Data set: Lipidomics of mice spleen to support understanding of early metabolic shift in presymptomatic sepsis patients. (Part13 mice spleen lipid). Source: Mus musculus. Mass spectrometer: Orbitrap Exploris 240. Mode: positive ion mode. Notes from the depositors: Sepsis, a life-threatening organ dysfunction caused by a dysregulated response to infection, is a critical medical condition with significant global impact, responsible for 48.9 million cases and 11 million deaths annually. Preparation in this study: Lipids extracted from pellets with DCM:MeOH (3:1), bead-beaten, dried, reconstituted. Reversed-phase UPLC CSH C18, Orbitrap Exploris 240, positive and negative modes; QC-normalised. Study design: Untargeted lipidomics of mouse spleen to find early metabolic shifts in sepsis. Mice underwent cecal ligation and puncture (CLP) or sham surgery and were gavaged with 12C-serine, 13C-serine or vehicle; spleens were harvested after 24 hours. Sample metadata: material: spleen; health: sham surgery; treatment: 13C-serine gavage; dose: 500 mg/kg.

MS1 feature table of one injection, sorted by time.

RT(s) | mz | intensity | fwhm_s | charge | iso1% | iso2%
799 | 788.915 | 3.8e5 | 3 | - | - | -
799 | 749.999 | 3.8e5 | 5 | - | - | -
799 | 1179.190 | 3.4e5 | 5 | - | - | -
800 | 824.653 | 1.4e6 | 5 | 1 | 54 | -
800 | 775.573 | 7.4e5 | 9 | 3 | 90 | -
800 | 774.127 | 6.9e5 | 7 | - | - | -
800 | 767.678 | 6.9e5 | 3 | - | - | -
800 | 769.347 | 5.6e5 | 3 | - | - | -
800 | 848.511 | 5.2e5 | 8 | - | - | -
800 | 805.265 | 5.2e5 | 6 | - | - | -
800 | 823.107 | 5.0e5 | 6 | - | - | -
800 | 1310.252 | 4.5e5 | 8 | 1 | 105 | -
800 | 770.792 | 4.0e5 | 5 | - | - | -
800 | 1198.387 | 3.7e5 | 3 | - | - | -
801 | 708.512 | 1.9e6 | 22 | 1 | 46 | -
801 | 1223.251 | 8.2e5 | 14 | 1 | 82 | 56
801 | 644.598 | 7.8e5 | 4 | - | - | -
801 | 983.259 | 7.7e5 | 3 | - | - | -
801 | 982.258 | 7.5e5 | 3 | - | - | -
801 | 626.514 | 6.2e5 | 3 | - | - | -
801 | 1213.397 | 4.5e5 | 6 | - | - | -
801 | 921.676 | 3.9e5 | 4 | - | - | -
801 | 868.889 | 3.2e5 | 5 | - | - | -
801 | 610.540 | 1.8e6 | 4 | 1 | 36 | -
801 | 605.585 | 1.2e6 | 4 | 1 | 37 | -
801 | 824.279 | 6.7e5 | 8 | 3 | 101 | -
801 | 1222.251 | 6.1e5 | 19 | - | - | -
801 | 835.617 | 5.4e5 | 7 | - | - | -
801 | 777.238 | 4.9e5 | 7 | - | - | -
801 | 786.914 | 4.8e5 | 3 | - | - | -
801 | 812.101 | 4.8e5 | 6 | - | - | -
801 | 962.317 | 4.5e5 | 8 | - | - | -
801 | 798.476 | 4.2e5 | 5 | - | - | -
801 | 973.723 | 4.0e5 | 3 | - | - | -
801 | 796.089 | 3.7e5 | 4 | - | - | -
801 | 741.552 | 2.7e5 | 3 | - | - | -
802 | 964.301 | 9.6e5 | 4 | 1 | 88 | -
802 | 936.269 | 8.6e5 | 3 | 1 | 73 | 81
802 | 985.731 | 4.6e5 | 7 | - | - | -
802 | 587.549 | 4.1e5 | 3 | - | - | -
802 | 877.645 | 3.9e5 | 6 | - | - | -
802 | 777.130 | 3.0e5 | 5 | - | - | -
802 | 1258.185 | 2.8e5 | 8 | - | - | -
802 | 717.685 | 2.8e5 | 5 | - | - | -
802 | 468.389 | 2.5e5 | 12 | - | - | -
803 | 565.567 | 2.3e6 | 5 | 1 | 44 | -
803 | 892.298 | 1.6e6 | 4 | 1 | 84 | 63
803 | 1027.181 | 1.0e6 | 5 | - | - | -
803 | 1008.747 | 6.1e5 | 5 | - | - | -
803 | 1238.263 | 5.6e5 | 20 | - | - | -
803 | 772.461 | 5.4e5 | 5 | - | - | -
803 | 809.598 | 5.2e5 | 4 | - | - | -
803 | 950.285 | 5.1e5 | 4 | - | - | -
803 | 1312.250 | 4.8e5 | 8 | 1 | 77 | -
803 | 828.651 | 4.7e5 | 5 | - | - | -
803 | 793.475 | 4.7e5 | 4 | - | - | -
803 | 1212.898 | 4.5e5 | 4 | - | - | -
803 | 788.473 | 4.1e5 | 7 | - | - | -
803 | 1227.405 | 4.0e5 | 4 | - | - | -
803 | 624.640 | 3.8e5 | 5 | - | - | -
803 | 974.326 | 3.0e5 | 5 | - | - | -
803 | 1051.154 | 2.8e6 | 5 | 1 | 64 | 38
803 | 638.656 | 2.1e6 | 5 | 1 | 44 | -
803 | 1028.180 | 1.1e6 | 5 | 1 | 95 | 54
803 | 833.612 | 1.1e6 | 3 | - | - | -
803 | 802.632 | 1.0e6 | 7 | 1 | 42 | -
803 | 1132.275 | 8.3e5 | 5 | 1 | 106 | -
803 | 843.624 | 5.8e5 | 8 | - | - | -
803 | 1071.220 | 4.4e5 | 4 | - | - | -
803 | 1254.190 | 4.3e5 | 11 | 1 | 122 | -
803 | 1020.558 | 3.7e5 | 4 | - | - | -
803 | 1226.248 | 2.6e5 | 6 | - | - | -
804 | 1050.151 | 2.5e6 | 5 | - | - | -
804 | 1164.284 | 1.6e6 | 7 | 1 | 61 | 42
804 | 1162.284 | 1.4e6 | 7 | - | - | -
804 | 1196.310 | 6.7e5 | 6 | 1 | 44 | -
804 | 762.563 | 5.1e5 | 5 | - | - | -
804 | 844.647 | 4.3e5 | 3 | - | - | -
804 | 864.520 | 4.2e5 | 6 | - | - | -
804 | 1008.549 | 4.2e5 | 5 | - | - | -
804 | 853.470 | 4.1e5 | 5 | - | - | -
804 | 843.797 | 3.8e5 | 5 | - | - | -
804 | 1256.679 | 3.7e5 | 6 | 2 | 141 | -
804 | 770.604 | 3.7e5 | 6 | - | - | -
804 | 778.579 | 3.4e5 | 7 | - | - | -
804 | 831.610 | 2.8e5 | 5 | - | - | -
804 | 1096.809 | 2.7e5 | 4 | - | - | -
805 | 1049.154 | 1.9e6 | 5 | - | - | -
805 | 1065.133 | 1.5e6 | 7 | 1 | 99 | 108
805 | 802.572 | 1.2e6 | 5 | 1 | 59 | -
805 | 799.668 | 9.2e5 | 5 | 1 | 60 | -
805 | 1155.183 | 5.1e5 | 4 | - | - | -
805 | 824.555 | 4.8e5 | 4 | - | - | -
805 | 1099.218 | 2.8e5 | 4 | - | - | -
805 | 1270.687 | 2.6e5 | 4 | - | - | -
805 | 804.591 | 1.9e6 | 4 | 1 | 44 | -
805 | 800.268 | 1.4e6 | 3 | 1 | 67 | 61
805 | 937.127 | 7.9e5 | 4 | 1 | 93 | 69
805 | 1008.949 | 4.8e5 | 6 | - | - | -
805 | 1011.165 | 4.4e5 | 8 | - | - | -
805 | 1032.172 | 4.0e5 | 4 | - | - | -
805 | 1020.357 | 3.6e5 | 5 | - | - | -
805 | 840.646 | 3.3e5 | 4 | - | - | -
805 | 1179.196 | 3.3e5 | 8 | - | - | -
805 | 776.645 | 3.3e5 | 9 | - | - | -
805 | 1043.575 | 3.0e5 | 3 | - | - | -
805 | 788.617 | 2.8e5 | 6 | - | - | -
805 | 388.254 | 2.5e5 | 10 | - | - | -
806 | 817.193 | 1.0e6 | 3 | 1 | 78 | 70
806 | 670.223 | 8.8e5 | 4 | 1 | 69 | 57
806 | 368.425 | 7.1e5 | 21 | - | - | -
806 | 701.409 | 4.2e5 | 14 | 1 | 58 | -
806 | 1055.586 | 4.1e5 | 5 | - | - | -
806 | 953.303 | 4.0e5 | 3 | - | - | -
806 | 1043.976 | 4.0e5 | 4 | - | - | -
806 | 1148.314 | 3.6e5 | 3 | 1 | 110 | -
806 | 758.999 | 3.3e5 | 4 | - | - | -
806 | 1020.759 | 3.3e5 | 6 | - | - | -
806 | 758.854 | 3.2e5 | 6 | - | - | -
807 | 649.518 | 9.2e5 | 3 | - | - | -
807 | 644.561 | 8.4e5 | 4 | - | - | -
807 | 665.492 | 4.8e5 | 3 | - | - | -
807 | 1055.385 | 4.2e5 | 3 | - | - | -
807 | 627.535 | 4.1e5 | 3 | - | - | -
807 | 937.749 | 3.9e5 | 3 | - | - | -
807 | 1329.219 | 3.4e5 | 3 | - | - | -
807 | 843.963 | 3.0e5 | 3 | - | - | -
807 | 1178.194 | 2.7e5 | 3 | - | - | -
807 | 866.664 | 2.2e6 | 5 | 1 | 53 | 15
807 | 970.296 | 1.4e6 | 3 | 1 | 54 | 33
807 | 891.211 | 4.6e5 | 3 | 1 | 86 | 67
807 | 1270.238 | 4.1e5 | 8 | - | - | -
807 | 1078.400 | 3.5e5 | 5 | - | - | -
807 | 783.874 | 3.3e5 | 5 | - | - | -
807 | 1134.787 | 3.2e5 | 3 | - | - | -
807 | 892.168 | 3.1e5 | 5 | - | - | -
807 | 734.123 | 2.9e5 | 3 | - | - | -
808 | 1343.743 | 3.4e5 | 3 | - | - | -
808 | 702.214 | 3.0e5 | 9 | - | - | -
808 | 1078.602 | 2.9e5 | 5 | - | - | -
808 | 728.265 | 2.8e5 | 3 | - | - | -
808 | 297.082 | 2.7e5 | 7 | - | - | -
808 | 228.105 | 2.4e5 | 8 | - | - | -
809 | 774.637 | 2.4e6 | 8 | 1 | 53 | -
809 | 911.680 | 3.6e5 | 3 | - | - | -
809 | 1113.625 | 3.2e5 | 3 | - | - | -
809 | 1402.297 | 2.9e5 | 4 | - | - | -
809 | 1102.017 | 2.9e5 | 5 | - | - | -
809 | 1157.183 | 7.1e5 | 5 | 1 | 64 | 49
809 | 1113.426 | 5.0e5 | 3 | - | - | -
809 | 670.577 | 4.7e5 | 3 | - | - | -
809 | 880.160 | 4.4e5 | 3 | - | - | -
809 | 580.568 | 3.9e5 | 3 | - | - | -
809 | 1101.819 | 3.7e5 | 4 | - | - | -
809 | 892.675 | 3.4e5 | 3 | - | - | -
809 | 872.651 | 3.1e5 | 7 | - | - | -
809 | 718.611 | 3.0e5 | 5 | - | - | -
809 | 1125.032 | 2.7e5 | 4 | - | - | -
809 | 940.535 | 2.5e5 | 4 | - | - | -
809 | 484.384 | 2.4e5 | 8 | - | - | -
810 | 1118.222 | 1.8e6 | 5 | 1 | 105 | 106
810 | 877.161 | 9.6e5 | 5 | 1 | 88 | -
810 | 1011.251 | 9.0e5 | 4 | - | - | -
810 | 1141.202 | 8.9e5 | 4 | 1 | 76 | 57
810 | 1140.212 | 7.0e5 | 3 | - | - | -
810 | 1010.251 | 6.7e5 | 4 | - | - | -
810 | 1155.183 | 6.3e5 | 6 | 1 | 94 | -
810 | 1180.296 | 6.2e5 | 13 | 1 | 42 | -
810 | 950.201 | 5.8e5 | 5 | 1 | 83 | -
810 | 985.372 | 4.2e5 | 3 | - | - | -
810 | 1344.240 | 4.2e5 | 8 | - | - | -
810 | 224.128 | 3.8e5 | 15 | - | - | -
810 | 1176.292 | 1.8e6 | 15 | 1 | 83 | 85
810 | 1085.346 | 1.3e6 | 6 | 1 | 75 | 52
810 | 1084.344 | 1.2e6 | 6 | - | - | -
810 | 1175.284 | 1.0e6 | 7 | - | - | -
810 | 1174.286 | 6.1e5 | 5 | - | - | -
810 | 802.248 | 5.1e5 | 3 | - | - | -
810 | 1148.251 | 4.5e5 | 3 | - | - | -
810 | 704.559 | 4.5e5 | 4 | - | - | -
810 | 1025.262 | 4.5e5 | 5 | - | - | -
810 | 1124.835 | 3.9e5 | 3 | - | - | -
810 | 1160.262 | 3.9e5 | 5 | 1 | 88 | -
810 | 792.165 | 3.9e5 | 3 | - | - | -
810 | 1113.827 | 3.8e5 | 3 | - | - | -
811 | 850.669 | 2.4e6 | 5 | 1 | 61 | 23
811 | 848.272 | 1.9e6 | 7 | - | - | -
811 | 548.504 | 1.1e6 | 7 | - | - | -
811 | 741.196 | 4.1e5 | 3 | - | - | -
811 | 852.270 | 3.2e5 | 6 | - | - | -
811 | 724.540 | 3.1e5 | 3 | - | - | -
811 | 985.342 | 2.8e5 | 6 | - | - | -
812 | 782.607 | 2.6e6 | 4 | 1 | 53 | 12
812 | 998.291 | 2.0e6 | 4 | 1 | 90 | 81
812 | 1284.276 | 7.4e5 | 5 | 1 | 125 | -
812 | 1237.266 | 5.8e5 | 5 | - | - | -
812 | 1239.263 | 3.8e5 | 18 | - | - | -
812 | 1296.346 | 3.3e5 | 3 | - | - | -
812 | 738.929 | 3.1e5 | 4 | - | - | -
812 | 1192.237 | 2.9e5 | 5 | - | - | -
812 | 818.194 | 3.1e6 | 3 | 1 | 78 | 42
812 | 945.200 | 2.2e6 | 4 | 1 | 87 | 83
812 | 931.220 | 1.4e6 | 3 | 1 | 62 | -
812 | 929.222 | 1.4e6 | 4 | - | - | -
812 | 930.224 | 1.3e6 | 3 | - | - | -
812 | 1448.159 | 8.7e5 | 7 | 1 | 78 | 52
812 | 288.922 | 4.8e5 | 18 | - | - | -
812 | 1103.193 | 4.6e5 | 6 | - | - | -
812 | 1446.161 | 4.2e5 | 6 | - | - | -
812 | 1193.238 | 3.7e5 | 3 | - | - | -
812 | 569.434 | 3.6e5 | 3 | - | - | -
812 | 1340.335 | 3.6e5 | 9 | 1 | 130 | -
812 | 964.782 | 2.8e5 | 6 | - | - | -
813 | 1386.192 | 9.4e5 | 3 | 1 | 106 | -
813 | 685.436 | 9.3e5 | 21 | - | - | -
813 | 834.220 | 4.6e5 | 3 | - | - | -
813 | 223.064 | 4.0e5 | 9 | - | - | -
813 | 371.240 | 3.5e5 | 9 | - | - | -
814 | 730.575 | 2.4e6 | 5 | 1 | 44 | -
814 | 908.277 | 2.2e6 | 3 | - | - | -
814 | 910.280 | 1.9e6 | 3 | 1 | 65 | -
814 | 1115.316 | 1.1e6 | 3 | - | - | -
814 | 765.575 | 5.6e5 | 21 | - | - | -
814 | 753.563 | 4.9e5 | 3 | - | - | -
814 | 760.220 | 4.8e5 | 3 | - | - | -
814 | 1269.238 | 3.4e5 | 9 | - | - | -
814 | 452.395 | 3.0e5 | 10 | - | - | -
814 | 1058.255 | 3.0e6 | 6 | 1 | 99 | 91
814 | 909.280 | 2.1e6 | 3 | - | - | -
814 | 967.189 | 2.1e6 | 3 | - | - | -
814 | 890.233 | 1.8e6 | 3 | - | - | -
814 | 889.234 | 1.7e6 | 8 | - | - | -
814 | 1007.344 | 1.5e6 | 3 | - | - | -
814 | 665.461 | 5.1e5 | 6 | - | - | -
814 | 684.203 | 3.5e5 | 12 | - | - | -
814 | 274.274 | 3.4e5 | 12 | - | - | -
815 | 1195.314 | 1.3e6 | 3 | - | - | -
815 | 1140.256 | 1.3e6 | 3 | - | - | -
816 | 806.605 | 2.3e6 | 5 | 1 | 65 | -
816 | 876.684 | 1.2e6 | 5 | - | - | -
816 | 227.022 | 7.3e5 | 6 | - | - | -
816 | 268.978 | 2.7e6 | 5 | - | - | -
816 | 286.837 | 1.4e6 | 3 | - | - | -
816 | 287.336 | 1.2e6 | 3 | - | - | -
816 | 415.037 | 1.2e6 | 6 | - | - | -
816 | 341.018 | 1.1e6 | 4 | - | - | -
816 | 1206.296 | 7.8e5 | 6 | - | - | -
817 | 203.086 | 3.0e6 | 5 | - | - | -
817 | 1132.303 | 2.9e6 | 3 | 1 | 62 | -
817 | 1173.340 | 2.6e6 | 5 | - | - | -
817 | 285.010 | 2.4e6 | 4 | - | - | -
817 | 1373.362 | 2.0e6 | 5 | - | - | -
817 | 429.089 | 1.9e6 | 4 | 1 | 37 | -
817 | 1172.340 | 1.7e6 | 3 | - | - | -
817 | 824.615 | 1.7e6 | 3 | 1 | 71 | -
817 | 286.587 | 1.7e6 | 3 | - | - | -
817 | 1371.364 | 1.6e6 | 4 | 1 | 88 | -
817 | 227.451 | 1.5e6 | 4 | - | - | -
817 | 1160.343 | 1.4e6 | 4 | - | - | -
817 | 287.086 | 1.4e6 | 3 | - | - | -
817 | 445.120 | 1.2e6 | 5 | - | - | -
817 | 225.043 | 1.1e6 | 4 | - | - | -
817 | 826.668 | 1.1e6 | 6 | - | - | -
817 | 903.656 | 1.1e6 | 5 | - | - | -
817 | 1104.193 | 8.7e5 | 9 | - | - | -
818 | 1131.306 | 1.9e6 | 3 | - | - | -
818 | 851.639 | 1.9e6 | 3 | - | - | -
818 | 308.026 | 1.3e6 | 5 | - | - | -
818 | 371.102 | 1.2e6 | 6 | - | - | -
818 | 281.051 | 1.1e6 | 5 | - | - | -
818 | 1250.283 | 3.1e6 | 14 | 1 | 124 | -
818 | 817.193 | 3.1e6 | 3 | 1 | 77 | 57
818 | 809.652 | 3.0e6 | 4 | 1 | 54 | -
818 | 790.632 | 3.0e6 | 4 | 1 | 58 | -
818 | 696.240 | 1.9e6 | 3 | 1 | 59 | -
818 | 800.653 | 1.3e6 | 5 | - | - | -
818 | 1172.254 | 1.2e6 | 4 | - | - | -
819 | 953.303 | 2.4e6 | 4 | 1 | 82 | -
819 | 891.228 | 7.9e5 | 3 | - | - | -
819 | 688.609 | 7.4e5 | 3 | - | - | -
819 | 371.240 | 5.3e5 | 6 | - | - | -
820 | 1162.280 | 2.2e6 | 4 | 1 | 107 | -
820 | 1119.224 | 2.2e6 | 4 | 1 | 82 | 62
820 | 952.301 | 2.0e6 | 4 | - | - | -
820 | 722.528 | 1.9e6 | 59 | 1 | 56 | -
820 | 1118.225 | 1.8e6 | 3 | - | - | -
820 | 693.564 | 1.8e6 | 3 | - | - | -
820 | 1297.344 | 9.8e5 | 10 | 1 | 129 | 96
820 | 313.274 | 8.5e5 | 3 | - | - | -
820 | 1024.361 | 7.5e5 | 3 | - | - | -
820 | 1156.185 | 7.4e5 | 3 | 1 | 103 | 88
820 | 1142.206 | 7.2e5 | 3 | - | - | -
820 | 732.590 | 7.0e5 | 4 | - | - | -
820 | 1102.197 | 6.6e5 | 4 | - | - | -
820 | 300.145 | 5.2e5 | 16 | - | - | -
820 | 893.211 | 4.3e5 | 4 | - | - | -
820 | 1200.216 | 4.0e5 | 6 | - | - | -
820 | 1160.264 | 3.7e5 | 3 | - | - | -
820 | 680.480 | 2.5e6 | 36 | - | - | -
820 | 1177.288 | 2.2e6 | 4 | 1 | 84 | 59
820 | 1175.284 | 1.3e6 | 3 | - | - | -
820 | 1000.288 | 7.0e5 | 4 | 1 | 72 | -
820 | 659.483 | 6.2e5 | 5 | 1 | 47 | -
820 | 1270.242 | 5.6e5 | 8 | - | - | -
820 | 682.486 | 4.4e5 | 4 | - | - | -
820 | 892.745 | 4.0e5 | 3 | - | - | -
820 | 628.195 | 3.0e5 | 15 | - | - | -
821 | 1132.275 | 2.1e6 | 4 | 1 | 106 | -
821 | 651.532 | 1.2e6 | 3 | 1 | 36 | -
821 | 646.577 | 8.7e5 | 3 | 1 | 36 | -
821 | 629.551 | 8.4e5 | 3 | 1 | 36 | -
821 | 1084.344 | 5.2e5 | 3 | 1 | 95 | 99
821 | 1224.248 | 4.5e5 | 8 | - | - | -
822 | 1442.256 | 3.0e6 | 5 | 1 | 129 | -
822 | 1207.298 | 5.4e5 | 9 | - | - | -
822 | 548.504 | 4.7e5 | 15 | - | - | -
822 | 304.300 | 3.2e5 | 15 | - | - | -
822 | 1115.321 | 3.0e5 | 5 | - | - | -
822 | 476.306 | 2.7e5 | 3 | - | - | -
822 | 842.663 | 1.6e6 | 6 | 1 | 61 | -
822 | 1268.251 | 6.8e5 | 6 | 1 | 92 | -
822 | 1414.222 | 6.4e5 | 4 | 1 | 123 | -
822 | 1429.237 | 6.3e5 | 3 | 1 | 119 | 94
822 | 839.700 | 5.6e5 | 5 | 1 | 42 | -
822 | 1267.263 | 4.0e5 | 3 | - | - | -
822 | 853.687 | 2.4e5 | 3 | - | - | -
823 | 782.607 | 1.5e6 | 4 | 1 | 52 | 14
823 | 617.512 | 1.3e6 | 4 | 1 | 38 | -
823 | 612.557 | 8.9e5 | 4 | 1 | 52 | -
823 | 756.591 | 5.2e5 | 7 | - | - | -
823 | 633.486 | 4.5e5 | 3 | - | - | -
823 | 804.587 | 2.7e5 | 3 | - | - | -
824 | 683.501 | 2.1e6 | 3 | 1 | 46 | 19
824 | 892.680 | 1.9e6 | 5 | 1 | 56 | -
824 | 950.324 | 1.6e6 | 3 | 1 | 92 | -
824 | 1324.172 | 1.2e6 | 3 | 1 | 108 | -
824 | 964.337 | 9.7e5 | 3 | 1 | 83 | -
824 | 978.354 | 7.0e5 | 4 | - | - | -
824 | 690.604 | 5.9e5 | 3 | - | - | -
824 | 613.462 | 5.4e5 | 4 | - | - | -
824 | 704.618 | 5.0e5 | 3 | - | - | -
824 | 771.638 | 4.2e5 | 3 | - | - | -
824 | 1116.351 | 4.2e5 | 7 | - | - | -
824 | 1317.073 | 4.1e5 | 3 | - | - | -
824 | 686.552 | 3.1e5 | 4 | - | - | -
824 | 964.781 | 2.8e5 | 8 | - | - | -
825 | 1338.189 | 1.2e6 | 3 | 1 | 109 | -
825 | 979.355 | 7.7e5 | 3 | - | - | -
825 | 1320.071 | 3.6e5 | 3 | - | - | -
825 | 1264.344 | 3.4e5 | 8 | 1 | 102 | -
825 | 1400.303 | 2.9e5 | 9 | - | - | -
825 | 894.295 | 2.7e5 | 7 | - | - | -
825 | 1026.284 | 2.5e5 | 4 | - | - | -
825 | 693.565 | 2.4e6 | 4 | 1 | 39 | -
825 | 908.279 | 1.3e6 | 9 | 1 | 88 | 80
825 | 866.664 | 1.0e6 | 4 | 1 | 68 | -
825 | 1209.279 | 8.7e5 | 9 | 1 | 93 | -
825 | 1311.256 | 2.5e5 | 9 | - | - | -
826 | 945.199 | 2.5e6 | 4 | 1 | 92 | 91
826 | 930.220 | 2.4e6 | 4 | - | - | -
826 | 929.222 | 2.3e6 | 4 | - | - | -
826 | 931.220 | 2.3e6 | 4 | 1 | 58 | 28
826 | 1447.159 | 1.8e6 | 6 | 1 | 101 | 95
826 | 688.611 | 1.7e6 | 5 | 1 | 44 | -
826 | 1446.158 | 1.1e6 | 7 | - | - | -
826 | 653.572 | 6.0e5 | 4 | - | - | -
826 | 848.272 | 4.0e5 | 8 | - | - | -
826 | 1077.301 | 3.4e5 | 8 | - | - | -
826 | 938.287 | 3.0e5 | 4 | - | - | -
826 | 702.214 | 2.7e5 | 12 | - | - | -
826 | 1167.275 | 2.4e5 | 6 | - | - | -
827 | 1132.274 | 2.2e6 | 6 | 1 | 106 | -
827 | 681.484 | 1.3e6 | 60 | - | - | -
827 | 817.194 | 1.0e6 | 4 | 1 | 72 | 70
827 | 1244.173 | 5.7e5 | 4 | - | - | -
827 | 746.326 | 5.2e5 | 4 | 1 | 51 | -
827 | 752.560 | 3.8e5 | 7 | - | - | -
827 | 940.286 | 2.9e5 | 3 | - | - | -
827 | 1159.179 | 2.9e5 | 3 | - | - | -
827 | 220.935 | 2.9e5 | 10 | - | - | -
827 | 295.957 | 2.7e5 | 8 | - | - | -
827 | 1023.219 | 8.2e5 | 3 | 1 | 99 | 85
827 | 686.441 | 5.2e5 | 15 | - | - | -
827 | 565.567 | 5.2e5 | 15 | - | - | -
827 | 951.281 | 4.5e5 | 3 | - | - | -
827 | 907.246 | 4.4e5 | 3 | - | - | -
827 | 950.283 | 3.5e5 | 3 | - | - | -
827 | 725.399 | 2.8e5 | 3 | - | - | -
827 | 1463.213 | 2.7e5 | 5 | - | - | -
828 | 1115.312 | 1.1e6 | 5 | - | - | -
828 | 1114.316 | 8.9e5 | 5 | - | - | -
828 | 1224.327 | 5.2e5 | 4 | - | - | -
828 | 1043.223 | 4.9e5 | 10 | 1 | 98 | -
828 | 848.719 | 4.8e5 | 3 | - | - | -
828 | 1222.333 | 4.7e5 | 5 | - | - | -
829 | 708.512 | 2.1e6 | 18 | - | - | -
829 | 1209.238 | 6.9e5 | 3 | - | - | -
829 | 1086.284 | 6.3e5 | 3 | 1 | 86 | 90
829 | 758.606 | 3.7e5 | 4 | - | - | -
829 | 616.564 | 1.4e6 | 4 | 1 | 39 | -
